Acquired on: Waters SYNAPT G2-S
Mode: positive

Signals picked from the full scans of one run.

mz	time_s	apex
469.105	28	1.9e3
663.450	31	2.6e3
685.431	31	1.5e3
219.055	32	1.7e3
449.258	32	1.5e3
537.392	32	1.4e3
495.244	32	1.2e3
411.307	33	8.6e2
373.183	34	1.7e3
244.915	34	1.2e3
480.272	34	1.2e3
313.070	34	1.2e3
535.332	34	9.7e2
105.954	34	8.9e2
207.986	34	8.0e2
370.354	35	1.1e3
607.388	35	1.1e3
263.236	35	1.0e3
469.324	35	9.4e2
767.341	35	7.6e2
125.964	35	6.6e2
425.324	36	1.1e3
293.085	37	1.5e3
445.231	37	1.5e3
323.155	37	7.7e2
246.961	37	7.1e2
747.549	37	7.1e2
617.508	37	6.8e2
393.203	38	1.2e3
147.117	38	8.5e2
188.918	38	8.1e2
393.158	38	7.7e2
154.990	38	6.6e2
577.517	38	6.4e2
365.268	40	1.4e3
173.931	40	8.0e2
301.861	40	5.5e2
707.437	41	8.8e2
167.917	41	8.5e2
285.128	41	8.2e2
130.966	41	7.7e2
383.242	42	1.1e3
705.501	42	9.2e2
179.128	42	8.6e2
213.111	42	6.3e2
201.204	42	6.1e2
429.236	43	1.8e3
337.207	43	1.1e3
247.083	43	9.8e2
283.263	43	7.5e2
589.479	43	7.4e2
169.087	43	6.7e2
170.945	43	6.4e2
217.989	43	5.9e2
314.341	43	5.4e2
199.941	44	8.2e2
200.925	44	5.9e2
162.100	44	5.8e2
201.046	46	1.1e3
432.222	46	8.1e2
591.492	46	7.6e2
579.530	46	6.6e2
188.912	47	2.1e3
307.027	47	1.0e3
190.944	47	8.7e2
525.285	47	8.1e2
397.292	47	6.3e2
152.903	47	5.4e2
250.117	48	7.0e2
582.258	48	6.5e2
421.263	48	6.3e2
172.094	48	5.7e2
219.047	50	8.4e2
296.197	53	8.0e2
100.981	53	5.9e2
121.064	53	5.7e2
148.968	53	5.4e2
